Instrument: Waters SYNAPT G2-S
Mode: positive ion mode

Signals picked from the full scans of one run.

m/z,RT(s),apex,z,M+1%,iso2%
213.146,793,1.1e3,-,-,-
724.785,793,9.8e2,-,-,-
123.941,793,9.4e2,-,-,-
656.793,793,8.8e2,-,-,-
259.916,793,8.8e2,-,-,-
178.123,793,8.5e2,-,-,-
370.866,793,8.1e2,-,-,-
504.846,793,8.1e2,-,-,-
438.859,793,7.3e2,-,-,-
520.819,793,7.0e2,-,-,-
808.747,793,6.6e2,-,-,-
386.844,793,6.5e2,-,-,-
114.894,793,6.1e2,-,-,-
250.868,793,6.1e2,-,-,-
264.845,793,5.8e2,-,-,-
395.887,793,5.2e2,-,-,-
464.859,793,5.0e2,-,-,-
354.896,793,4.8e2,-,-,-
782.738,793,4.8e2,-,-,-
642.815,793,4.6e2,-,-,-
506.844,793,4.1e2,-,-,-
138.092,793,3.6e2,-,-,-
682.796,797,1.3e3,-,-,-
326.888,797,1.3e3,-,-,-
776.795,797,1.2e3,-,-,-
614.810,797,1.1e3,-,-,-
452.831,797,1.1e3,-,-,-
190.913,797,1.1e3,-,-,-
572.833,797,1.1e3,-,-,-
290.075,797,1.1e3,-,-,-
294.939,797,1.1e3,-,-,-
834.744,797,1.0e3,-,-,-
108.081,797,9.3e2,-,-,-
546.823,797,9.1e2,-,-,-
751.797,797,8.0e2,-,-,-
130.066,797,6.8e2,-,-,-
740.758,797,6.6e2,-,-,-
124.923,797,6.4e2,-,-,-
292.073,797,5.5e2,-,-,-
342.862,797,5.4e2,-,-,-
249.048,797,5.3e2,-,-,-
630.786,797,5.1e2,-,-,-
651.859,797,5.0e2,-,-,-
742.754,797,4.8e2,-,-,-
218.921,797,4.7e2,-,-,-
714.750,797,4.7e2,-,-,-
291.864,797,4.2e2,-,-,-
421.147,797,4.0e2,-,-,-
273.132,797,4.0e2,-,-,-
615.825,797,3.5e2,-,-,-
532.850,797,3.1e2,-,-,-
166.098,802,1.4e3,-,-,-
174.090,805,3.3e2,-,-,-
197.918,810,1.3e3,-,-,-
213.889,810,1.2e3,-,-,-
133.064,810,1.1e3,-,-,-
225.912,810,9.0e2,-,-,-
154.967,810,7.7e2,-,-,-
110.977,810,4.5e2,-,-,-
125.954,810,3.5e2,-,-,-
150.936,810,2.9e2,-,-,-
185.885,814,6.3e2,-,-,-
192.923,818,6.7e2,-,-,-
115.980,818,6.1e2,-,-,-
111.969,822,1.1e3,-,-,-
357.842,822,7.7e2,-,-,-
197.910,822,7.2e2,-,-,-
219.898,822,7.0e2,-,-,-
138.960,822,5.6e2,-,-,-
160.965,822,5.4e2,-,-,-
139.964,822,5.1e2,-,-,-
367.824,822,4.8e2,-,-,-
127.980,822,4.6e2,-,-,-
325.868,822,3.8e2,-,-,-
137.947,822,2.3e2,-,-,-
124.956,825,1.1e3,-,-,-
258.888,825,9.3e2,-,-,-
135.993,825,8.9e2,-,-,-
246.863,825,7.2e2,-,-,-
219.930,825,7.1e2,-,-,-
188.939,825,7.0e2,-,-,-
172.862,825,6.4e2,-,-,-
196.410,825,5.0e2,-,-,-
260.888,825,4.5e2,-,-,-
185.894,825,4.3e2,-,-,-
347.817,825,4.3e2,-,-,-
234.944,825,4.1e2,-,-,-
240.391,825,3.6e2,-,-,-
176.935,825,3.5e2,-,-,-
136.463,825,3.5e2,-,-,-
242.890,825,3.5e2,-,-,-
127.457,825,3.0e2,-,-,-
217.895,825,2.6e2,-,-,-
194.951,825,2.5e2,-,-,-
131.974,825,2.2e2,-,-,-
220.938,825,2.1e2,-,-,-
205.915,825,2.1e2,-,-,-
311.836,825,2.0e2,-,-,-
279.865,830,1.3e3,-,-,-
247.893,830,1.2e3,-,-,-
303.883,830,1.1e3,-,-,-
201.888,830,1.1e3,-,-,-
234.863,830,9.2e2,-,-,-
218.868,830,7.3e2,-,-,-
322.890,830,6.1e2,-,-,-
217.860,830,5.8e2,-,-,-
100.933,830,5.6e2,-,-,-
113.941,830,5.0e2,-,-,-
250.954,830,4.6e2,-,-,-
412.760,830,4.6e2,-,-,-
173.870,830,4.0e2,-,-,-
155.962,830,2.9e2,-,-,-
408.787,830,2.8e2,-,-,-
248.904,830,2.8e2,-,-,-
409.759,830,2.7e2,-,-,-
255.948,830,2.4e2,-,-,-
115.941,830,2.1e2,-,-,-
210.408,830,2.0e2,-,-,-
212.398,830,1.8e2,-,-,-
190.955,830,1.5e2,-,-,-
251.868,830,1.3e2,-,-,-
275.889,833,1.3e3,-,-,-
411.756,833,1.0e3,-,-,-
276.887,833,7.9e2,1,28,-
150.915,833,7.7e2,-,-,-
222.959,833,6.9e2,-,-,-
102.014,833,5.5e2,-,-,-
186.956,833,5.4e2,-,-,-
396.792,833,4.8e2,-,-,-
192.934,833,4.7e2,-,-,-
321.886,833,4.4e2,-,-,-
453.787,833,4.3e2,-,-,-
251.903,833,4.0e2,-,-,-
285.883,833,3.9e2,-,-,-
211.929,833,3.1e2,-,-,-
173.931,833,2.9e2,-,-,-
142.931,833,2.9e2,-,-,-
425.785,833,2.3e2,-,-,-
153.920,833,2.3e2,-,-,-
140.972,833,1.8e2,-,-,-
189.936,833,1.5e2,-,-,-
116.951,838,9.8e2,-,-,-
145.930,838,8.8e2,-,-,-
392.813,838,7.3e2,-,-,-
276.883,838,5.5e2,-,-,-
185.928,838,3.1e2,-,-,-
143.972,838,2.9e2,-,-,-
269.876,838,2.5e2,-,-,-
165.922,838,2.3e2,-,-,-
207.933,838,1.8e2,-,-,-
101.940,841,1.4e3,-,-,-
238.936,841,5.4e2,-,-,-
197.903,841,4.6e2,-,-,-
385.838,841,4.6e2,-,-,-
290.857,841,4.2e2,-,-,-
216.932,841,3.7e2,-,-,-
263.862,841,3.2e2,-,-,-
168.924,841,3.2e2,-,-,-
213.890,841,3.1e2,-,-,-
445.804,841,2.9e2,-,-,-
277.870,841,2.4e2,-,-,-
193.952,841,2.4e2,-,-,-
202.892,841,1.9e2,-,-,-
288.917,846,4.5e2,-,-,-
177.968,846,4.2e2,-,-,-
389.817,846,4.1e2,-,-,-
110.961,846,3.1e2,-,-,-
309.178,846,2.2e2,-,-,-
233.877,846,1.8e2,-,-,-
297.835,846,1.6e2,-,-,-
173.982,849,4.9e2,-,-,-
166.934,849,3.0e2,-,-,-
173.933,849,1.9e2,-,-,-
205.963,849,1.8e2,-,-,-
257.880,849,1.7e2,-,-,-
337.860,849,1.7e2,-,-,-
274.889,849,1.5e2,-,-,-
240.882,849,1.3e2,-,-,-
385.844,853,3.0e2,-,-,-
193.948,853,2.8e2,-,-,-
309.079,853,2.7e2,-,-,-
228.885,853,2.2e2,-,-,-
311.934,853,2.1e2,-,-,-
417.873,853,2.0e2,-,-,-
169.914,853,1.9e2,-,-,-
295.871,853,1.8e2,-,-,-
246.909,853,1.6e2,-,-,-
266.915,857,3.7e2,-,-,-
159.968,857,1.4e2,-,-,-
415.271,857,1.0e2,-,-,-
193.930,861,4.6e2,-,-,-
237.943,861,3.8e2,-,-,-
407.823,861,1.7e2,-,-,-
260.891,865,1.4e2,-,-,-
179.939,865,1.2e2,-,-,-
133.912,869,4.3e2,-,-,-
141.937,869,1.8e2,-,-,-
375.848,874,2.2e2,-,-,-
179.993,874,1.8e2,-,-,-
270.906,877,5.6e2,-,-,-
270.891,877,4.6e2,-,-,-
290.861,877,2.0e2,-,-,-
246.859,877,1.7e2,-,-,-
210.935,880,4.1e2,-,-,-
106.992,880,8.2e1,-,-,-
